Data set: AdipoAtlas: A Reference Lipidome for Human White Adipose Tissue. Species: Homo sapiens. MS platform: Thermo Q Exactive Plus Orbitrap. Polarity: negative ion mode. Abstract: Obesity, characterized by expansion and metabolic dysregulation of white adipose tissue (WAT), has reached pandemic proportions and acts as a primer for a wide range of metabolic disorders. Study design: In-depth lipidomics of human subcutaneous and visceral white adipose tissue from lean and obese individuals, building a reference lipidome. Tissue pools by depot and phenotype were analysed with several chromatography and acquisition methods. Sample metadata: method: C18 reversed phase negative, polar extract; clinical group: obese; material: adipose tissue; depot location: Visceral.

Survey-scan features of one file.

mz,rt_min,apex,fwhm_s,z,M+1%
116.928,0.50,6.0e5,2,-,-
224.909,0.50,4.3e5,2,-,-
196.885,0.50,3.1e5,2,-,-
197.890,0.50,3.1e5,2,-,-
115.921,0.50,2.6e5,2,-,-
158.975,0.50,2.6e5,5,-,-
324.846,0.50,2.4e5,2,-,-
170.871,0.50,1.9e5,2,-,-
157.087,0.50,1.8e5,6,-,-
226.054,0.50,1.8e5,11,-,-
124.004,0.50,1.6e5,9,-,-
153.900,0.50,1.6e5,2,-,-
157.016,0.50,1.4e5,2,-,-
171.103,0.50,1.2e5,6,-,-
158.008,0.50,1.1e5,2,-,-
199.887,0.50,9.1e4,3,-,-
152.895,0.50,8.2e4,3,-,-
169.087,0.50,4.1e4,27,-,-
185.118,0.50,4.0e4,6,-,-
198.023,0.50,3.9e4,13,-,-
480.793,0.51,1.2e6,2,-,-
207.918,0.51,1.2e6,3,-,-
353.849,0.51,1.2e6,3,-,-
180.899,0.51,1.1e6,13,1,2
424.783,0.51,1.1e6,2,-,-
292.869,0.51,9.7e5,2,-,-
103.920,0.51,8.7e5,3,-,-
552.723,0.51,8.1e5,3,1,37
340.854,0.51,7.9e5,3,-,-
628.719,0.51,7.3e5,2,1,17
264.874,0.51,7.0e5,3,-,-
337.859,0.51,7.0e5,3,-,-
136.910,0.51,6.7e5,2,-,-
187.929,0.51,6.6e5,3,-,-
325.854,0.51,6.4e5,3,-,-
143.939,0.51,6.1e5,2,-,-
187.942,0.51,5.9e5,3,-,-
280.869,0.51,5.8e5,2,-,-
103.949,0.51,5.8e5,2,1,15
321.872,0.51,5.7e5,2,-,-
163.929,0.51,5.4e5,3,-,-
305.860,0.51,5.3e5,3,-,-
406.793,0.51,5.3e5,2,-,-
700.649,0.51,5.0e5,2,1,24
100.905,0.51,4.7e5,4,-,-
148.919,0.51,4.6e5,3,-,-
102.933,0.51,4.6e5,3,-,-
260.863,0.51,4.4e5,2,-,-
309.864,0.51,4.3e5,2,-,-
100.904,0.51,4.3e5,4,-,-
240.911,0.51,4.1e5,2,-,-
333.859,0.51,4.1e5,2,-,-
352.853,0.51,4.0e5,5,-,-
121.029,0.51,3.6e5,7,-,-
324.834,0.51,2.8e5,5,-,-
348.859,0.51,2.8e5,2,-,-
486.784,0.51,2.7e5,3,-,-
103.952,0.51,2.6e5,2,-,-
179.936,0.51,2.6e5,4,-,-
203.937,0.51,2.5e5,2,-,-
294.869,0.51,2.3e5,2,-,-
339.857,0.51,2.3e5,3,-,-
232.932,0.51,2.2e5,2,-,-
138.907,0.51,2.2e5,12,-,-
472.760,0.51,2.1e5,4,-,-
421.797,0.51,2.1e5,2,-,-
407.791,0.51,2.1e5,2,-,-
394.793,0.51,2.0e5,2,-,-
312.859,0.51,2.0e5,3,-,-
194.924,0.51,1.9e5,3,-,-
626.723,0.51,1.9e5,2,-,-
438.835,0.51,1.9e5,2,-,-
332.868,0.51,1.8e5,2,-,-
278.853,0.51,1.8e5,3,-,-
774.649,0.51,1.8e5,2,-,-
161.926,0.51,1.6e5,3,-,-
386.841,0.51,1.6e5,3,-,-
340.835,0.51,1.6e5,3,-,-
143.071,0.51,1.6e5,10,-,-
316.869,0.51,1.6e5,2,-,-
290.873,0.51,1.5e5,2,-,-
627.722,0.51,1.5e5,2,-,-
263.866,0.51,1.5e5,2,-,-
104.928,0.51,1.5e5,3,-,-
325.833,0.51,1.5e5,6,-,-
303.861,0.51,1.4e5,2,-,-
362.875,0.51,1.4e5,3,-,-
351.853,0.51,1.4e5,2,-,-
150.934,0.51,1.4e5,2,-,-
252.829,0.51,1.4e5,7,-,-
104.929,0.51,1.3e5,2,-,-
349.867,0.51,1.3e5,2,-,-
776.650,0.51,1.3e5,2,-,-
304.869,0.51,1.3e5,2,-,-
698.653,0.51,1.3e5,2,1,53
250.858,0.51,1.2e5,2,-,-
191.924,0.51,1.2e5,2,-,-
117.056,0.51,1.1e5,12,-,-
288.827,0.51,1.0e5,2,-,-
162.878,0.51,9.7e4,3,-,-
342.815,0.51,9.5e4,8,-,-
131.071,0.51,9.5e4,11,-,-
101.941,0.51,9.5e4,2,-,-
309.856,0.51,9.2e4,7,-,-
291.872,0.51,8.3e4,3,-,-
632.715,0.51,8.1e4,2,-,-
104.947,0.51,8.0e4,3,-,-
159.947,0.51,7.9e4,2,-,-
155.071,0.51,7.7e4,17,-,-
772.579,0.51,7.6e4,3,-,-
162.933,0.51,7.4e4,3,-,-
413.791,0.51,7.4e4,5,-,-
150.916,0.51,7.2e4,3,-,-
525.716,0.51,7.1e4,3,-,-
456.794,0.51,7.0e4,3,-,-
149.937,0.51,7.0e4,3,-,-
254.866,0.51,6.8e4,3,-,-
205.923,0.51,6.6e4,5,-,-
101.925,0.51,6.6e4,3,-,-
311.862,0.51,6.5e4,3,-,-
105.936,0.51,6.5e4,5,-,-
254.826,0.51,6.1e4,5,-,-
494.789,0.51,5.9e4,4,-,-
217.860,0.51,5.8e4,2,-,-
118.943,0.51,5.6e4,2,-,-
770.582,0.51,5.5e4,2,-,-
147.921,0.51,5.4e4,2,-,-
355.849,0.51,5.1e4,5,-,-
296.839,0.51,4.9e4,8,-,-
134.914,0.51,4.2e4,11,-,-
329.828,0.51,4.1e4,7,-,-
481.791,0.52,6.4e5,2,-,-
453.786,0.52,6.3e5,5,1,7
145.931,0.52,6.2e5,3,-,-
163.941,0.52,4.9e5,5,-,-
350.910,0.52,3.9e5,2,-,-
498.783,0.52,3.4e5,3,-,-
434.757,0.52,3.3e5,2,-,-
239.903,0.52,3.2e5,5,-,-
672.654,0.52,2.7e5,3,1,28
102.902,0.52,2.3e5,5,-,-
205.936,0.52,2.3e5,2,-,-
142.896,0.52,2.1e5,5,-,-
436.755,0.52,2.1e5,3,-,-
558.714,0.52,1.7e5,3,-,-
846.579,0.52,1.7e5,2,-,-
586.708,0.52,1.5e5,3,-,-
422.788,0.52,1.4e5,2,-,-
333.866,0.52,1.4e5,2,-,-
208.931,0.52,1.2e5,3,-,-
658.638,0.52,1.1e5,2,-,-
398.759,0.52,1.1e5,5,-,-
918.509,0.52,1.1e5,2,-,-
451.791,0.52,1.1e5,5,-,-
550.727,0.52,1.0e5,2,1,50
360.756,0.52,1.0e5,3,-,-
395.780,0.52,1.0e5,5,-,-
442.794,0.52,1.0e5,3,-,-
247.983,0.52,9.6e4,5,-,-
412.784,0.52,9.5e4,4,-,-
626.648,0.52,8.7e4,3,-,-
178.904,0.52,8.3e4,5,-,-
479.796,0.52,8.0e4,2,-,-
221.983,0.52,7.2e4,5,-,-
205.988,0.52,7.2e4,7,-,-
512.708,0.52,6.9e4,3,-,-
344.852,0.52,6.9e4,3,-,-
474.757,0.52,6.9e4,4,-,-
278.873,0.52,6.4e4,4,-,-
224.039,0.52,6.0e4,12,-,-
916.512,0.52,6.0e4,3,-,-
546.687,0.52,5.7e4,4,-,-
496.788,0.52,5.7e4,3,-,-
257.913,0.52,5.6e4,5,-,-
210.876,0.52,4.6e4,4,-,-
656.714,0.52,4.2e4,4,-,-
173.118,0.52,4.2e4,5,-,-
414.754,0.52,4.2e4,6,-,-
153.056,0.52,4.2e4,11,-,-
136.910,0.53,4.8e5,23,-,-
622.706,0.53,2.8e5,5,-,-
228.070,0.53,2.5e5,28,-,-
300.832,0.53,1.6e5,6,-,-
599.716,0.53,1.5e5,4,-,-
804.568,0.53,1.4e5,3,-,-
236.926,0.53,1.2e5,4,-,-
612.746,0.53,1.1e5,5,-,-
544.690,0.53,9.4e4,4,-,-
768.636,0.53,9.0e4,4,-,-
670.659,0.53,8.4e4,3,-,-
111.009,0.53,6.5e4,18,-,-
316.858,0.53,5.9e4,6,-,-
159.102,0.53,5.6e4,11,-,-
817.576,0.53,5.6e4,2,-,-
703.635,0.53,5.0e4,3,-,-
704.645,0.53,4.1e4,3,-,-
114.019,0.53,3.9e4,16,-,-
118.041,0.53,1.0e5,13,-,-
285.908,0.53,9.8e4,5,-,-
620.711,0.53,7.6e4,5,1,43
112.004,0.53,7.4e4,22,-,-
624.707,0.53,7.3e4,7,-,-
541.711,0.53,5.9e4,5,-,-
629.636,0.53,5.6e4,3,-,-
684.676,0.53,5.4e4,3,-,-
139.999,0.53,5.2e4,12,-,-
188.002,0.53,4.8e4,11,-,-
766.640,0.53,3.8e4,4,-,-
134.866,0.54,7.4e5,19,-,-
152.978,0.54,1.0e5,20,-,-
112.999,0.54,9.4e4,26,-,-
396.838,0.54,6.1e4,9,-,-
122.025,0.54,6.0e4,12,-,-
476.776,0.55,4.7e5,7,1,11
466.816,0.55,2.5e5,10,1,12
134.988,0.55,1.7e5,16,-,-
492.771,0.55,1.0e5,9,-,-
474.780,0.55,9.8e4,7,1,43
135.902,0.55,8.0e4,16,-,-
127.040,0.55,7.9e4,17,-,-
252.916,0.55,7.0e4,4,-,-
223.902,0.55,6.9e4,4,-,-
125.899,0.55,6.5e4,22,-,-
141.056,0.55,6.0e4,16,-,-
606.734,0.55,5.4e4,7,-,-
241.946,0.55,5.2e4,19,-,-
450.838,0.55,4.8e4,4,-,-
163.004,0.55,4.1e4,12,-,-
298.835,0.56,4.2e5,7,-,-
197.902,0.56,3.9e5,19,-,-
404.846,0.56,2.1e5,12,-,-
123.902,0.56,1.9e5,20,-,-
101.024,0.56,1.4e5,17,-,-
376.851,0.56,1.0e5,10,-,-
224.921,0.56,5.5e4,8,-,-
124.955,0.56,4.8e4,12,-,-
667.704,0.56,4.7e4,5,-,-
162.983,0.56,4.0e4,8,-,-
227.894,0.57,2.4e5,21,-,-
123.009,0.57,2.0e5,17,-,-
521.773,0.57,2.0e5,9,1,10
304.909,0.57,1.8e5,21,1,16
618.764,0.57,1.4e5,7,1,17
538.746,0.57,7.6e4,8,-,-
109.029,0.57,6.9e4,22,-,-
690.693,0.57,4.9e4,6,-,-
316.801,0.58,1.9e5,15,-,-
221.025,0.58,6.7e4,21,-,-
437.814,0.58,5.0e4,15,-,-
519.778,0.58,4.4e4,9,-,-
153.912,0.58,3.9e4,21,-,-
225.897,0.59,7.2e5,21,-,-
239.949,0.59,1.3e5,21,-,-
199.899,0.59,1.1e5,22,-,-
278.902,0.59,6.8e4,22,-,-
176.962,0.60,5.3e4,6,-,-
375.843,0.60,1.8e5,17,-,-
466.747,0.60,5.3e4,10,-,-
544.763,0.60,4.6e4,9,-,-
472.833,0.61,3.3e5,16,-,-
534.804,0.61,1.8e5,14,-,-
318.798,0.61,1.2e5,13,-,-
462.805,0.61,7.7e4,17,-,-
420.841,0.61,6.1e4,16,-,-
141.019,0.61,4.1e4,14,-,-
589.761,0.62,5.1e4,12,-,-
150.002,0.64,3.8e4,24,-,-
310.858,0.65,8.7e4,17,-,-
320.886,0.66,5.4e5,23,-,-
234.761,0.66,4.7e5,19,-,-
258.916,0.66,3.4e5,21,-,-
172.007,0.66,1.5e5,27,-,-
236.759,0.66,1.4e5,20,-,-
443.831,0.66,1.3e5,18,-,-
540.821,0.66,8.5e4,18,-,-
127.004,0.66,7.3e4,31,-,-
602.791,0.66,6.8e4,17,-,-
505.801,0.66,5.2e4,16,-,-
474.833,0.66,5.2e4,18,-,-
332.660,0.66,5.1e4,17,-,-
470.838,0.66,4.9e4,12,-,-
524.775,0.66,4.5e4,19,-,-
176.979,0.66,4.1e4,20,-,-
318.891,0.66,4.1e4,20,-,-
232.764,0.66,7.6e5,19,-,-
230.766,0.66,5.1e5,20,-,-
150.983,0.66,3.3e5,22,-,-
198.803,0.66,5.8e4,8,-,-
189.871,0.66,5.6e4,14,-,-
291.884,0.66,3.9e4,20,-,-
125.873,0.71,2.2e5,20,-,-
330.662,0.71,5.4e4,17,-,-
238.757,0.71,3.8e4,18,-,-
346.890,0.72,4.1e4,19,-,-
371.901,0.72,4.8e4,17,-,-
192.929,0.73,1.1e5,2,-,-
159.979,0.74,4.3e4,20,-,-
294.880,0.74,4.1e4,19,-,-
215.868,0.75,4.5e5,20,-,-
388.874,0.75,1.9e5,18,-,-
226.966,0.75,6.8e4,10,-,-
176.962,0.75,6.6e4,16,-,-
322.887,0.75,4.4e4,17,-,-
219.862,0.76,5.0e4,20,-,-
158.978,0.78,2.9e5,21,-,-
217.865,0.78,2.8e5,20,-,-
127.870,0.78,1.4e5,19,-,-
288.936,0.78,4.7e4,16,-,-
207.931,0.79,7.8e5,7,-,-
187.873,0.79,7.1e4,19,-,-
175.959,0.79,6.8e4,21,-,-
222.985,0.79,4.2e4,19,-,-
122.894,0.80,4.9e4,23,-,-
275.906,0.80,4.2e4,19,-,-
209.834,0.80,3.9e4,19,-,-
242.943,0.81,2.6e5,15,-,-
456.861,0.81,1.3e5,17,-,-
191.946,0.81,4.7e4,15,-,-
198.803,0.81,4.2e4,5,-,-
192.929,0.82,1.2e5,8,-,-
160.976,0.82,4.4e4,21,-,-
164.927,0.85,8.2e4,16,-,-
144.923,0.85,8.1e4,12,-,-
189.858,0.85,7.8e4,18,-,-
114.934,0.85,4.2e4,12,-,-
187.861,0.85,1.1e5,18,-,-
304.914,0.85,9.0e4,15,-,-
231.871,0.85,5.8e4,6,-,-
240.911,0.85,5.3e4,5,-,-
112.986,0.86,1.1e6,17,-,-
256.955,0.86,4.3e5,5,-,-
172.958,0.86,2.2e5,5,-,-
229.874,0.86,1.7e5,5,-,-
228.960,0.86,1.7e5,5,-,-
210.950,0.86,8.0e4,4,-,-
219.845,0.86,7.4e4,5,-,-
340.835,0.86,4.9e4,5,-,-
218.963,0.86,4.3e4,6,-,-
272.883,0.86,4.2e4,3,-,-
288.927,0.86,4.2e4,4,-,-
524.849,0.87,6.5e4,15,-,-
232.925,0.87,5.8e4,6,-,-
221.842,0.87,5.4e4,4,-,-
394.890,0.88,8.0e5,3,1,7
326.903,0.88,4.1e5,18,1,5
170.871,0.88,4.0e5,21,-,-
462.878,0.88,2.0e5,3,-,-
378.918,0.88,1.8e5,2,-,-
316.874,0.88,1.7e5,3,1,21
310.931,0.88,1.4e5,12,-,-
514.893,0.88,1.3e5,3,-,-
207.837,0.88,1.3e5,3,-,-
446.906,0.88,1.2e5,3,-,-
248.887,0.88,8.5e4,3,-,-
392.895,0.88,4.9e4,3,-,-
365.888,0.88,4.7e4,2,-,-
411.881,0.88,4.5e4,3,-,-
368.889,0.88,4.2e4,3,-,-
158.847,0.88,4.0e4,5,-,-
160.842,0.89,5.4e5,4,-,-
162.839,0.89,4.6e5,4,1,3
126.881,0.89,3.6e5,8,-,-
384.862,0.89,3.0e5,3,-,-
172.868,0.89,2.6e5,20,-,-
128.878,0.89,2.4e5,8,-,-
530.865,0.89,1.5e5,4,-,-
598.853,0.89,1.2e5,3,-,-
205.839,0.89,1.1e5,4,-,-
386.858,0.89,8.6e4,3,-,-
452.849,0.89,7.6e4,3,-,-
582.881,0.89,7.6e4,3,-,-
588.824,0.89,5.9e4,2,-,-
374.833,0.89,5.0e4,3,-,-
174.865,0.89,4.8e4,4,-,-
130.875,0.90,3.8e4,8,-,-
156.963,0.92,5.7e5,3,-,-
136.862,0.92,2.6e5,15,-,-
138.860,0.92,1.7e5,7,-,-
180.812,0.92,8.2e4,7,-,-
136.863,0.93,8.9e5,13,-,-
146.966,0.93,4.8e5,4,-,-
178.815,0.93,3.6e5,10,-,-
176.817,0.93,3.0e5,8,-,-
129.936,0.93,8.7e4,8,-,-
744.821,0.93,4.8e4,4,-,-
100.933,0.94,3.5e5,4,-,-
158.959,0.94,9.6e4,7,-,-
163.897,0.94,6.6e4,5,-,-
743.823,0.94,4.3e4,6,-,-
165.894,0.94,3.8e4,5,-,-
134.866,0.95,1.1e6,10,-,-
112.983,0.95,3.5e5,2,-,-
148.904,0.95,1.2e5,5,-,-
179.056,0.95,9.8e4,10,-,-
181.071,0.95,9.2e4,3,-,-
180.813,0.95,9.0e4,6,-,-
139.004,0.95,6.6e4,7,-,-
581.869,0.95,5.5e4,5,-,-
403.048,0.95,5.4e4,2,-,-
276.832,0.95,4.6e4,2,-,-
